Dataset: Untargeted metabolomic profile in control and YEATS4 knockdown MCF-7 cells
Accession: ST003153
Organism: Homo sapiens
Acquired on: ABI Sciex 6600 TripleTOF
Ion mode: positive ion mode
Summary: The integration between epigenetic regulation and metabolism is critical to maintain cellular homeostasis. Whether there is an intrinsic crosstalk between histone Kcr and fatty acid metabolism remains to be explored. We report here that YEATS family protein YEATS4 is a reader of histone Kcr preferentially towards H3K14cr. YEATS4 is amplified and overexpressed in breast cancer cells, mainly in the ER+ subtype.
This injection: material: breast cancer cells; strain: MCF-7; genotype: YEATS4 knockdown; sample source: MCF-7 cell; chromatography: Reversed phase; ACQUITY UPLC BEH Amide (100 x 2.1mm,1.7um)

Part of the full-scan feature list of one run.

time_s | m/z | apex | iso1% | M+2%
335 | 861.959 | 1.3e4 | 29 | -
335 | 779.954 | 1.3e4 | 25 | -
335 | 943.968 | 1.3e4 | 28 | -
335 | 697.943 | 1.2e4 | 47 | -
335 | 742.998 | 1.2e4 | - | -
335 | 974.971 | 1.1e4 | 29 | -
335 | 592.478 | 1.1e4 | 44 | -
335 | 1066.974 | 9.4e3 | - | -
335 | 1095.999 | 8.8e3 | 84 | -
335 | 510.469 | 8.8e3 | - | -
335 | 1025.977 | 8.7e3 | 37 | -
335 | 498.490 | 8.1e3 | 51 | -
335 | 686.464 | 7.9e3 | 54 | -
335 | 1037.957 | 7.8e3 | - | -
335 | 891.483 | 7.6e3 | - | -
335 | 1056.979 | 7.3e3 | - | -
335 | 973.488 | 7.2e3 | 150 | -
335 | 825.007 | 7.2e3 | - | -
335 | 884.060 | 6.5e3 | 74 | -
335 | 1189.988 | 6.5e3 | - | -
335 | 955.948 | 6.3e3 | 68 | -
335 | 944.469 | 5.5e3 | 65 | -
335 | 1067.475 | 5.4e3 | - | -
335 | 1119.961 | 5.2e3 | 75 | -
335 | 556.530 | 4.8e3 | - | -
335 | 952.986 | 4.3e3 | - | -
335 | 915.447 | 3.8e3 | 92 | -
335 | 874.441 | 3.6e3 | - | -
335 | 1038.457 | 3.4e3 | - | -
335 | 1161.464 | 3.3e3 | 117 | -
335 | 1008.937 | 3.3e3 | - | -
335 | 1034.011 | 3.1e3 | - | -
335 | 751.431 | 3.1e3 | - | -
335 | 870.001 | 3.1e3 | - | -
335 | 1131.946 | 3.0e3 | - | -
336 | 738.950 | 1.6e4 | - | -
336 | 615.939 | 1.4e4 | - | -
336 | 810.953 | 1.4e4 | 26 | -
336 | 914.945 | 1.4e4 | 25 | -
336 | 533.932 | 1.3e4 | - | -
336 | 574.934 | 1.1e4 | - | -
336 | 709.924 | 8.4e3 | - | -
336 | 791.934 | 8.0e3 | - | -
336 | 645.462 | 7.5e3 | - | -
336 | 873.942 | 7.1e3 | - | -
336 | 892.966 | 7.1e3 | - | -
336 | 1184.928 | 6.6e3 | - | -
336 | 821.457 | 5.8e3 | - | -
336 | 657.443 | 5.6e3 | - | -
336 | 219.079 | 5.3e3 | - | -
336 | 294.975 | 5.2e3 | - | -
336 | 1102.922 | 5.1e3 | - | -
336 | 885.921 | 4.8e3 | - | -
336 | 284.982 | 4.6e3 | - | -
336 | 926.928 | 4.4e3 | - | -
336 | 967.930 | 4.4e3 | - | -
336 | 427.966 | 4.2e3 | - | -
336 | 894.944 | 4.2e3 | - | -
336 | 1034.994 | 4.1e3 | - | -
336 | 788.971 | 4.0e3 | - | -
336 | 803.915 | 3.7e3 | - | -
336 | 1049.936 | 3.7e3 | - | -
336 | 997.449 | 3.7e3 | - | -
336 | 739.943 | 3.4e3 | - | -
336 | 956.949 | 3.4e3 | - | -
336 | 787.992 | 3.3e3 | - | -
336 | 870.982 | 3.2e3 | - | -
336 | 202.976 | 3.1e3 | - | -
336 | 792.435 | 2.8e3 | - | -
337 | 458.964 | 1.4e4 | - | -
337 | 492.927 | 1.4e4 | - | -
337 | 520.941 | 1.4e4 | - | -
337 | 602.948 | 1.3e4 | - | -
337 | 504.908 | 1.2e4 | - | -
337 | 728.948 | 1.2e4 | - | -
337 | 646.940 | 1.1e4 | - | -
337 | 376.958 | 1.1e4 | - | -
337 | 684.954 | 8.7e3 | - | -
337 | 545.913 | 8.2e3 | - | -
337 | 627.920 | 7.4e3 | - | -
337 | 938.908 | 7.3e3 | - | -
337 | 62.983 | 6.4e3 | - | -
337 | 766.964 | 5.8e3 | - | -
337 | 856.900 | 5.7e3 | - | -
337 | 542.947 | 5.4e3 | - | -
337 | 976.948 | 5.3e3 | - | -
337 | 834.917 | 5.2e3 | - | -
337 | 774.893 | 5.2e3 | - | -
337 | 833.439 | 5.0e3 | 113 | -
337 | 616.439 | 5.0e3 | - | -
337 | 1020.912 | 5.0e3 | - | -
337 | 624.958 | 4.5e3 | - | -
337 | 463.907 | 4.2e3 | - | -
337 | 762.912 | 4.2e3 | - | -
337 | 812.930 | 4.2e3 | - | -
337 | 451.924 | 4.0e3 | - | -
337 | 575.435 | 3.9e3 | - | -
337 | 998.937 | 3.8e3 | - | -
337 | 1058.957 | 3.7e3 | - | -
337 | 730.927 | 3.7e3 | - | -
337 | 534.432 | 3.3e3 | - | -
337 | 706.962 | 3.0e3 | - | -
337 | 427.004 | 2.4e3 | - | -
337 | 438.935 | 1.3e4 | 41 | -
337 | 210.964 | 1.1e4 | - | -
337 | 422.902 | 9.1e3 | - | -
337 | 344.998 | 8.1e3 | - | -
337 | 400.920 | 6.8e3 | - | -
337 | 262.992 | 6.5e3 | - | -
337 | 446.865 | 6.3e3 | - | -
337 | 460.943 | 5.6e3 | - | -
337 | 482.926 | 5.2e3 | - | -
337 | 610.880 | 4.6e3 | - | -
337 | 456.001 | 3.4e3 | - | -
337 | 279.988 | 3.0e3 | - | -
338 | 173.036 | 9.7e3 | - | -
338 | 168.952 | 9.5e3 | - | -
338 | 356.927 | 8.9e3 | - | -
338 | 318.914 | 8.5e3 | - | -
338 | 495.958 | 7.8e3 | - | -
338 | 340.894 | 7.4e3 | - | -
338 | 659.971 | 5.6e3 | - | -
338 | 202.013 | 5.2e3 | - | -
338 | 291.987 | 4.5e3 | - | -
338 | 402.898 | 4.5e3 | - | -
338 | 373.994 | 4.2e3 | - | -
338 | 84.965 | 3.9e3 | - | -
338 | 165.039 | 3.5e3 | - | -
338 | 223.997 | 3.2e3 | - | -
338 | 296.930 | 2.9e3 | - | -
338 | 424.883 | 2.9e3 | - | -
338 | 252.937 | 2.5e3 | - | -
338 | 302.986 | 1.9e3 | - | -
339 | 347.977 | 1.3e4 | - | -
339 | 322.995 | 8.1e3 | - | -
339 | 413.952 | 7.5e3 | - | -
339 | 261.053 | 7.2e3 | - | -
339 | 429.984 | 6.4e3 | - | -
339 | 305.081 | 6.0e3 | - | -
339 | 405.003 | 6.0e3 | - | -
339 | 141.989 | 5.1e3 | - | -
339 | 437.914 | 4.6e3 | - | -
339 | 487.007 | 4.5e3 | - | -
339 | 510.968 | 4.3e3 | - | -
339 | 160.001 | 4.2e3 | - | -
339 | 511.990 | 4.1e3 | - | -
339 | 367.021 | 4.0e3 | - | -
339 | 499.917 | 3.2e3 | - | -
339 | 449.028 | 3.1e3 | - | -
339 | 477.931 | 2.6e3 | - | -
339 | 468.957 | 2.6e3 | - | -
339 | 391.967 | 2.6e3 | - | -
339 | 527.003 | 2.2e3 | - | -
339 | 327.064 | 1.9e3 | - | -
339 | 214.064 | 1.7e3 | - | -
340 | 331.946 | 1.3e4 | - | -
340 | 257.019 | 8.9e3 | - | -
340 | 650.760 | 8.3e3 | 58 | -
340 | 225.976 | 6.7e3 | - | -
340 | 197.096 | 6.5e3 | - | -
340 | 362.989 | 6.3e3 | - | -
340 | 123.078 | 6.2e3 | - | -
340 | 692.755 | 5.1e3 | 59 | -
340 | 371.939 | 4.8e3 | - | -
340 | 710.292 | 4.5e3 | - | -
340 | 415.930 | 4.1e3 | - | -
340 | 103.041 | 3.3e3 | - | -
340 | 681.762 | 3.1e3 | 55 | -
340 | 139.102 | 2.9e3 | - | -
340 | 444.996 | 2.8e3 | - | -
340 | 389.004 | 1.8e3 | - | -
340 | 278.003 | 1.6e3 | - | -
340 | 365.042 | 1.6e3 | - | -
340 | 656.340 | 1.1e4 | 33 | 8
340 | 678.323 | 7.5e3 | 33 | -
340 | 76.041 | 5.9e3 | - | -
340 | 81.047 | 4.4e3 | - | -
340 | 617.787 | 4.1e3 | 51 | -
340 | 406.148 | 3.4e3 | - | -
340 | 117.069 | 3.1e3 | - | -
340 | 583.219 | 2.0e3 | - | -
341 | 436.245 | 4.8e3 | 31 | -
341 | 339.141 | 4.0e3 | - | -
341 | 146.048 | 3.0e3 | - | -
341 | 1099.480 | 1.9e3 | 51 | -
341 | 572.727 | 1.7e3 | - | -
342 | 488.200 | 7.1e3 | 44 | -
342 | 931.430 | 6.2e3 | 45 | -
342 | 244.103 | 6.0e3 | - | -
342 | 138.071 | 5.6e3 | - | -
342 | 299.130 | 2.8e3 | - | -
342 | 499.192 | 2.4e3 | 53 | -
342 | 953.412 | 2.3e3 | 44 | -
342 | 558.722 | 2.1e3 | - | -
342 | 279.169 | 2.1e3 | - | -
342 | 317.682 | 2.1e3 | - | -
342 | 849.493 | 1.9e3 | 39 | -
342 | 180.984 | 1.9e3 | - | -
342 | 725.859 | 1.8e3 | 66 | -
342 | 447.232 | 1.6e3 | - | -
342 | 240.036 | 1.6e3 | - | -
343 | 367.157 | 8.2e3 | 20 | -
343 | 246.089 | 2.9e3 | - | -
343 | 217.115 | 1.8e3 | - | -
343 | 90.057 | 6.6e3 | - | -
343 | 721.307 | 2.0e3 | - | -
344 | 188.041 | 9.6e3 | - | -
344 | 166.058 | 7.1e3 | - | -
344 | 371.207 | 6.7e3 | 18 | -
344 | 118.090 | 6.3e3 | - | -
344 | 149.028 | 5.7e3 | - | -
344 | 283.113 | 4.5e3 | - | -
344 | 601.358 | 2.6e3 | 37 | -
344 | 345.237 | 2.4e3 | - | -
344 | 180.082 | 2.4e3 | - | -
344 | 210.023 | 2.2e3 | - | -
344 | 385.272 | 2.1e3 | 29 | -
344 | 375.249 | 2.0e3 | - | -
345 | 83.063 | 1.1e4 | - | -
345 | 110.074 | 9.6e3 | - | -
345 | 288.177 | 5.3e3 | - | -
345 | 854.051 | 3.6e3 | - | -
345 | 861.711 | 3.4e3 | - | -
345 | 854.721 | 3.0e3 | - | -
345 | 959.965 | 2.8e3 | 43 | -
345 | 735.410 | 2.7e3 | - | -
345 | 948.970 | 2.4e3 | 49 | -
345 | 817.883 | 1.9e3 | 70 | -
345 | 278.087 | 1.8e3 | - | -
345 | 152.074 | 1.8e3 | - | -
345 | 806.890 | 1.8e3 | - | -
345 | 402.109 | 1.7e3 | - | -
346 | 497.178 | 9.8e3 | 44 | -
346 | 365.119 | 8.1e3 | 17 | -
346 | 263.086 | 7.9e3 | 10 | -
346 | 175.124 | 7.3e3 | - | -
346 | 486.186 | 6.6e3 | 53 | -
346 | 136.066 | 5.0e3 | - | -
346 | 440.193 | 4.7e3 | - | -
346 | 116.074 | 3.9e3 | - | -
346 | 567.700 | 3.7e3 | - | -
346 | 70.067 | 3.6e3 | - | -
346 | 289.060 | 3.0e3 | - | -
346 | 256.103 | 2.9e3 | - | -
346 | 174.093 | 2.8e3 | - | -
346 | 279.105 | 2.5e3 | 32 | -
346 | 418.209 | 2.5e3 | - | -
346 | 250.997 | 2.1e3 | - | -
346 | 208.177 | 1.8e3 | - | -
346 | 399.160 | 1.7e3 | 32 | -
346 | 381.095 | 1.7e3 | - | -
346 | 82.054 | 1.6e3 | - | -
346 | 349.131 | 1.6e3 | - | -
347 | 744.317 | 1.3e4 | 75 | -
347 | 971.370 | 8.1e3 | 47 | -
347 | 778.332 | 7.1e3 | - | -
347 | 197.097 | 5.9e3 | - | -
347 | 800.315 | 5.1e3 | - | -
347 | 405.214 | 4.7e3 | - | -
347 | 630.386 | 4.1e3 | 73 | -
347 | 109.079 | 3.9e3 | - | -
347 | 297.127 | 3.6e3 | - | -
347 | 275.145 | 3.2e3 | - | -
347 | 157.066 | 3.1e3 | - | -
347 | 249.063 | 2.6e3 | - | -
347 | 150.043 | 2.1e3 | - | -
347 | 258.118 | 1.8e3 | - | -
347 | 641.377 | 1.7e3 | - | -
347 | 178.065 | 1.6e3 | - | -
347 | 310.188 | 1.6e3 | - | -
347 | 206.062 | 1.6e3 | - | -
347 | 927.404 | 1.6e3 | - | -
348 | 217.137 | 1.6e4 | - | -
348 | 192.080 | 8.1e3 | - | -
348 | 248.104 | 6.7e3 | - | -
348 | 284.145 | 2.4e3 | - | -
348 | 398.219 | 2.3e3 | - | -
349 | 102.058 | 1.5e4 | 6 | -
349 | 611.194 | 8.4e3 | 48 | -
349 | 527.666 | 4.1e3 | - | -
349 | 457.207 | 3.8e3 | - | -
349 | 695.723 | 3.7e3 | - | -
349 | 435.225 | 3.6e3 | 28 | -
349 | 443.133 | 3.4e3 | - | -
349 | 703.210 | 2.9e3 | 29 | -
349 | 863.780 | 2.7e3 | - | -
349 | 947.312 | 2.5e3 | 75 | -
349 | 619.181 | 2.1e3 | 54 | -
350 | 689.206 | 1.6e4 | 27 | 8
350 | 521.147 | 1.3e4 | 22 | 5
350 | 353.089 | 1.1e4 | - | -
350 | 1025.321 | 1.0e4 | 41 | 15
350 | 857.264 | 9.8e3 | - | -
350 | 337.122 | 9.7e3 | - | -
350 | 477.181 | 9.1e3 | 17 | -
350 | 406.149 | 8.6e3 | 15 | -
350 | 543.138 | 7.7e3 | 23 | 13
350 | 608.184 | 7.6e3 | 59 | -
350 | 499.163 | 7.3e3 | 19 | -
350 | 692.214 | 6.6e3 | 31 | -
350 | 252.105 | 6.2e3 | - | -
350 | 673.227 | 6.2e3 | 31 | 20
350 | 711.196 | 6.0e3 | 29 | 17
350 | 879.257 | 5.5e3 | 36 | 20
350 | 1199.399 | 5.4e3 | - | -
350 | 129.662 | 4.6e3 | - | -
350 | 776.244 | 4.6e3 | 70 | -
350 | 440.124 | 3.7e3 | 50 | -
350 | 505.167 | 3.6e3 | 31 | -
350 | 860.274 | 3.6e3 | 39 | -
350 | 779.753 | 3.4e3 | - | -
350 | 1193.383 | 3.2e3 | 48 | 24
350 | 112.042 | 2.6e3 | - | -
350 | 944.304 | 2.3e3 | 81 | -
350 | 146.638 | 2.1e3 | - | -
350 | 1028.333 | 2.1e3 | 36 | -
350 | 873.237 | 2.0e3 | - | -
350 | 705.180 | 2.0e3 | 51 | 41
350 | 787.235 | 1.9e3 | 55 | -
350 | 841.284 | 1.9e3 | 58 | -
350 | 1041.299 | 1.8e3 | 66 | -
350 | 700.197 | 1.8e3 | 63 | -
350 | 684.226 | 1.8e3 | - | -
350 | 784.229 | 1.7e3 | 67 | -
350 | 402.163 | 1.6e3 | - | -
350 | 868.258 | 1.6e3 | 72 | -
350 | 1009.344 | 1.6e3 | 59 | -
350 | 524.155 | 6.9e3 | 42 | -
350 | 207.021 | 6.1e3 | - | -
350 | 375.080 | 5.3e3 | 21 | -
350 | 1047.317 | 3.2e3 | 54 | 32
350 | 260.206 | 2.0e3 | - | -
350 | 535.152 | 2.0e3 | 42 | -
350 | 167.026 | 1.7e3 | - | -
350 | 773.239 | 1.6e3 | 63 | -
350 | 616.173 | 1.6e3 | - | -
351 | 86.062 | 3.6e3 | - | -
351 | 203.121 | 2.6e3 | - | -
351 | 338.196 | 1.7e3 | - | -
352 | 92.100 | 1.3e4 | - | -
352 | 185.037 | 8.4e3 | - | -
352 | 215.147 | 4.5e3 | - | -
352 | 970.984 | 2.2e3 | 113 | -
352 | 73.060 | 2.1e3 | - | -
352 | 258.119 | 1.4e4 | - | -
352 | 133.065 | 9.5e3 | - | -
352 | 513.147 | 6.7e3 | 24 | -
352 | 280.102 | 5.5e3 | - | -
352 | 88.041 | 5.3e3 | - | -
352 | 681.206 | 4.9e3 | 35 | -
352 | 849.266 | 4.4e3 | - | -
352 | 331.221 | 4.2e3 | - | -
352 | 177.030 | 3.2e3 | - | -
352 | 290.077 | 3.0e3 | - | -
352 | 743.380 | 2.7e3 | 60 | -
352 | 1017.324 | 2.5e3 | 45 | -
352 | 150.019 | 2.3e3 | - | -
352 | 604.188 | 2.0e3 | - | -
352 | 312.060 | 1.9e3 | - | -
352 | 296.078 | 1.8e3 | - | -
353 | 373.229 | 1.5e4 | 36 | -
353 | 789.418 | 1.2e4 | 38 | 11
353 | 479.242 | 1.1e4 | 51 | -
353 | 563.270 | 6.8e3 | 53 | -
353 | 192.080 | 5.0e3 | - | -
353 | 345.088 | 4.3e3 | - | -
353 | 262.138 | 4.2e3 | - | -
353 | 574.262 | 3.9e3 | - | -
353 | 783.410 | 3.7e3 | 40 | -
353 | 490.233 | 3.6e3 | - | -
353 | 560.261 | 3.3e3 | 61 | -
353 | 571.254 | 3.0e3 | 33 | -
353 | 395.213 | 2.5e3 | - | -
353 | 155.047 | 2.5e3 | - | -
353 | 392.204 | 2.4e3 | - | -
353 | 957.474 | 2.3e3 | 44 | -
353 | 60.046 | 2.2e3 | - | -
353 | 743.159 | 2.2e3 | - | -
353 | 354.090 | 2.0e3 | - | -
353 | 658.291 | 2.0e3 | 80 | -
353 | 805.394 | 1.9e3 | - | -
353 | 655.283 | 1.8e3 | 70 | -
353 | 647.300 | 1.8e3 | - | -
353 | 697.180 | 1.7e3 | - | -
353 | 448.160 | 1.7e3 | - | -
354 | 255.107 | 4.4e3 | - | -
354 | 906.518 | 4.4e3 | 45 | 16
354 | 332.108 | 4.3e3 | - | -
354 | 213.105 | 3.2e3 | - | -
354 | 357.190 | 2.8e3 | - | -
354 | 679.383 | 2.3e3 | - | -
354 | 504.252 | 1.9e3 | - | -
354 | 464.754 | 1.8e3 | - | -
355 | 310.126 | 4.7e3 | - | -
355 | 247.137 | 3.9e3 | 23 | -
355 | 292.113 | 3.3e3 | - | -
355 | 341.194 | 2.7e3 | - | -
355 | 350.115 | 2.4e3 | - | -
355 | 410.181 | 1.6e3 | - | -
355 | 274.101 | 4.6e3 | 16 | -
